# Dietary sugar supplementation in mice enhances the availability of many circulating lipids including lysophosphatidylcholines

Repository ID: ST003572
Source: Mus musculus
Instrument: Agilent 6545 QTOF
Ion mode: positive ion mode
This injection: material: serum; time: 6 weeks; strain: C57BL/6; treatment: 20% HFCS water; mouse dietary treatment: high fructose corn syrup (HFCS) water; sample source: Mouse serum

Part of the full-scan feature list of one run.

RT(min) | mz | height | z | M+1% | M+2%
0.64 | 214.9 | 3.9e2 | - | - | -
0.69 | 804.5 | 3.6e2 | - | - | -
0.70 | 242.9 | 3.5e2 | - | - | -
0.80 | 566.8 | 3.4e2 | - | - | -
0.88 | 390.9 | 3.5e2 | - | - | -
0.94 | 242.9 | 4.1e2 | - | - | -
0.96 | 1452.7 | 3.7e2 | - | - | -
1.05 | 242.9 | 4.4e2 | - | - | -
1.07 | 804.5 | 3.9e2 | - | - | -
1.13 | 282.3 | 4.7e2 | - | - | -
1.13 | 848.5 | 3.5e2 | - | - | -
1.16 | 440.9 | 3.5e2 | - | - | -
1.17 | 760.5 | 3.4e2 | - | - | -
1.18 | 529.4 | 3.5e2 | - | - | -
1.26 | 362.8 | 8.4e2 | - | - | -
1.26 | 363.3 | 4.0e2 | - | - | -
1.27 | 1171.3 | 2.0e3 | 1 | 34 | -
1.27 | 768.5 | 1.4e3 | 1 | 60 | -
1.27 | 322.1 | 8.3e2 | - | - | -
1.27 | 1153.4 | 5.7e2 | 1 | 65 | -
1.27 | 1347.2 | 5.0e2 | - | - | -
1.27 | 441.3 | 4.2e2 | - | - | -
1.27 | 1100.3 | 9.0e2 | 1 | 45 | -
1.27 | 361.3 | 8.6e2 | - | - | -
1.28 | 325.1 | 1.2e3 | - | - | -
1.28 | 243.1 | 6.1e2 | - | - | -
1.29 | 995.3 | 2.1e3 | 1 | 48 | 15
1.30 | 202.2 | 1.6e3 | - | - | -
1.30 | 225.2 | 4.3e2 | - | - | -
1.31 | 171.1 | 1.0e3 | - | - | -
1.31 | 185.1 | 5.4e2 | - | - | -
1.32 | 233.1 | 1.1e3 | - | - | -
1.32 | 153.1 | 7.2e2 | - | - | -
1.32 | 585.4 | 4.6e2 | - | - | -
1.32 | 197.1 | 4.5e2 | - | - | -
1.32 | 237.1 | 3.5e2 | - | - | -
1.32 | 229.2 | 1.5e3 | - | - | -
1.32 | 229.1 | 9.5e2 | - | - | -
1.32 | 176.1 | 9.2e2 | - | - | -
1.32 | 174.1 | 8.9e2 | - | - | -
1.32 | 158.1 | 8.6e2 | - | - | -
1.32 | 169.1 | 7.7e2 | - | - | -
1.32 | 170.1 | 7.2e2 | - | - | -
1.32 | 219.1 | 6.8e2 | - | - | -
1.32 | 177.1 | 6.4e2 | - | - | -
1.32 | 201.1 | 5.4e2 | - | - | -
1.32 | 276.1 | 4.5e2 | - | - | -
1.32 | 223.1 | 4.5e2 | - | - | -
1.33 | 218.1 | 1.9e3 | - | - | -
1.33 | 185.1 | 1.9e3 | 1 | 22 | -
1.33 | 171.1 | 1.4e3 | - | - | -
1.33 | 232.1 | 1.3e3 | - | - | -
1.33 | 182.1 | 1.1e3 | - | - | -
1.33 | 247.1 | 9.1e2 | - | - | -
1.33 | 199.1 | 8.8e2 | - | - | -
1.33 | 290.2 | 7.9e2 | - | - | -
1.33 | 207.1 | 7.2e2 | - | - | -
1.33 | 198.1 | 6.7e2 | - | - | -
1.33 | 175.1 | 6.3e2 | - | - | -
1.33 | 239.2 | 5.6e2 | - | - | -
1.33 | 309.2 | 5.3e2 | - | - | -
1.33 | 190.1 | 5.0e2 | - | - | -
1.33 | 211.1 | 4.9e2 | - | - | -
1.33 | 189.1 | 4.8e2 | - | - | -
1.33 | 234.1 | 4.6e2 | - | - | -
1.33 | 220.1 | 4.6e2 | - | - | -
1.33 | 265.1 | 4.3e2 | - | - | -
1.33 | 240.1 | 3.8e2 | - | - | -
1.34 | 151.1 | 2.1e3 | - | - | -
1.34 | 652.4 | 2.0e3 | - | - | -
1.34 | 169.1 | 1.8e3 | - | - | -
1.34 | 196.1 | 1.6e3 | - | - | -
1.34 | 179.1 | 1.2e3 | - | - | -
1.34 | 150.1 | 1.1e3 | - | - | -
1.34 | 302.2 | 1.0e3 | - | - | -
1.34 | 153.1 | 9.9e2 | - | - | -
1.34 | 198.1 | 9.0e2 | - | - | -
1.34 | 216.2 | 8.1e2 | - | - | -
1.34 | 599.4 | 8.0e2 | 1 | 42 | -
1.34 | 404.2 | 7.8e2 | - | - | -
1.34 | 197.1 | 7.7e2 | - | - | -
1.34 | 167.1 | 7.7e2 | - | - | -
1.34 | 199.1 | 7.6e2 | - | - | -
1.34 | 189.1 | 7.4e2 | - | - | -
1.34 | 188.1 | 6.6e2 | - | - | -
1.34 | 200.1 | 6.5e2 | - | - | -
1.34 | 238.2 | 5.6e2 | - | - | -
1.34 | 174.1 | 5.3e2 | - | - | -
1.34 | 200.1 | 5.0e2 | - | - | -
1.34 | 710.4 | 5.0e2 | - | - | -
1.34 | 173.1 | 4.7e2 | - | - | -
1.34 | 828.5 | 4.5e2 | - | - | -
1.34 | 198.2 | 4.3e2 | - | - | -
1.34 | 282.2 | 4.3e2 | - | - | -
1.34 | 267.1 | 4.1e2 | - | - | -
1.34 | 241.1 | 3.6e2 | - | - | -
1.34 | 577.4 | 3.6e2 | - | - | -
1.34 | 269.2 | 3.5e2 | - | - | -
1.34 | 872.5 | 3.3e2 | - | - | -
1.35 | 393.2 | 2.2e3 | - | - | -
1.35 | 218.1 | 2.1e3 | - | - | -
1.35 | 229.2 | 2.1e3 | 1 | 18 | -
1.35 | 153.1 | 2.0e3 | - | - | -
1.35 | 490.3 | 1.5e3 | 1 | 27 | -
1.35 | 297.1 | 1.2e3 | - | - | -
1.35 | 578.3 | 1.2e3 | 1 | 34 | -
1.35 | 183.1 | 1.1e3 | - | - | -
1.35 | 276.1 | 1.1e3 | - | - | -
1.35 | 358.2 | 1.1e3 | - | - | -
1.35 | 176.1 | 1.1e3 | - | - | -
1.35 | 216.1 | 1.1e3 | - | - | -
1.35 | 183.1 | 1.0e3 | - | - | -
1.35 | 208.1 | 9.6e2 | - | - | -
1.35 | 170.1 | 8.9e2 | - | - | -
1.35 | 193.1 | 7.2e2 | - | - | -
1.35 | 249.1 | 6.4e2 | - | - | -
1.35 | 159.1 | 6.4e2 | - | - | -
1.35 | 182.1 | 6.1e2 | - | - | -
1.35 | 224.1 | 6.1e2 | - | - | -
1.35 | 213.1 | 6.0e2 | - | - | -
1.35 | 187.1 | 5.9e2 | - | - | -
1.35 | 187.1 | 5.7e2 | - | - | -
1.35 | 255.1 | 5.6e2 | - | - | -
1.35 | 236.1 | 5.4e2 | - | - | -
1.35 | 210.1 | 5.4e2 | - | - | -
1.35 | 156.1 | 5.2e2 | - | - | -
1.35 | 215.1 | 4.8e2 | - | - | -
1.35 | 250.2 | 4.7e2 | - | - | -
1.35 | 234.2 | 4.7e2 | - | - | -
1.35 | 178.1 | 4.6e2 | - | - | -
1.35 | 165.1 | 4.6e2 | - | - | -
1.35 | 189.1 | 4.5e2 | - | - | -
1.35 | 264.2 | 4.4e2 | - | - | -
1.35 | 421.2 | 4.3e2 | - | - | -
1.35 | 150.1 | 4.3e2 | - | - | -
1.35 | 228.1 | 4.3e2 | - | - | -
1.35 | 225.1 | 4.2e2 | - | - | -
1.35 | 171.1 | 3.9e2 | - | - | -
1.35 | 235.1 | 3.9e2 | - | - | -
1.35 | 533.3 | 3.9e2 | - | - | -
1.35 | 518.3 | 3.8e2 | - | - | -
1.35 | 225.1 | 3.6e2 | - | - | -
1.36 | 371.2 | 2.1e3 | - | - | -
1.36 | 407.2 | 1.7e3 | - | - | -
1.36 | 166.1 | 1.6e3 | - | - | -
1.36 | 158.1 | 1.5e3 | - | - | -
1.36 | 165.1 | 1.4e3 | - | - | -
1.36 | 451.2 | 1.4e3 | 1 | 26 | -
1.36 | 235.2 | 1.4e3 | - | - | -
1.36 | 152.1 | 1.3e3 | - | - | -
1.36 | 534.3 | 1.3e3 | - | - | -
1.36 | 169.1 | 1.2e3 | - | - | -
1.36 | 241.2 | 1.2e3 | - | - | -
1.36 | 402.2 | 1.1e3 | 1 | 32 | -
1.36 | 495.2 | 1.1e3 | 1 | 42 | -
1.36 | 210.2 | 9.3e2 | - | - | -
1.36 | 201.1 | 8.8e2 | - | - | -
1.36 | 203.1 | 8.7e2 | - | - | -
1.36 | 155.1 | 8.5e2 | - | - | -
1.36 | 157.1 | 8.4e2 | - | - | -
1.36 | 199.1 | 8.4e2 | - | - | -
1.36 | 300.2 | 8.1e2 | - | - | -
1.36 | 181.1 | 8.0e2 | - | - | -
1.36 | 666.4 | 7.4e2 | - | - | -
1.36 | 215.1 | 7.2e2 | - | - | -
1.36 | 184.1 | 6.9e2 | - | - | -
1.36 | 314.2 | 6.7e2 | - | - | -
1.36 | 222.1 | 6.7e2 | - | - | -
1.36 | 196.1 | 6.1e2 | - | - | -
1.36 | 211.1 | 5.8e2 | - | - | -
1.36 | 237.1 | 5.6e2 | - | - | -
1.36 | 191.1 | 5.5e2 | - | - | -
1.36 | 254.2 | 5.4e2 | - | - | -
1.36 | 157.1 | 5.3e2 | - | - | -
1.36 | 784.5 | 5.3e2 | - | - | -
1.36 | 292.2 | 5.3e2 | - | - | -
1.36 | 235.1 | 5.1e2 | - | - | -
1.36 | 445.3 | 5.0e2 | - | - | -
1.36 | 243.1 | 4.8e2 | - | - | -
1.36 | 175.1 | 4.7e2 | - | - | -
1.36 | 233.1 | 4.2e2 | - | - | -
1.36 | 268.2 | 4.1e2 | - | - | -
1.36 | 467.3 | 3.8e2 | - | - | -
1.36 | 504.3 | 3.6e2 | - | - | -
1.36 | 696.4 | 1.4e3 | 1 | 43 | -
1.36 | 446.3 | 1.1e3 | 1 | 28 | -
1.36 | 740.5 | 9.8e2 | - | - | -
1.36 | 165.1 | 9.6e2 | - | - | -
1.36 | 181.2 | 8.9e2 | - | - | -
1.36 | 151.1 | 8.3e2 | - | - | -
1.36 | 653.4 | 8.3e2 | - | - | -
1.36 | 181.1 | 8.3e2 | - | - | -
1.36 | 253.1 | 7.0e2 | - | - | -
1.36 | 180.1 | 6.9e2 | - | - | -
1.36 | 212.1 | 6.1e2 | - | - | -
1.36 | 187.1 | 5.9e2 | - | - | -
1.36 | 213.1 | 5.7e2 | - | - | -
1.36 | 236.2 | 5.4e2 | - | - | -
1.36 | 179.1 | 5.2e2 | - | - | -
1.36 | 460.3 | 5.1e2 | - | - | -
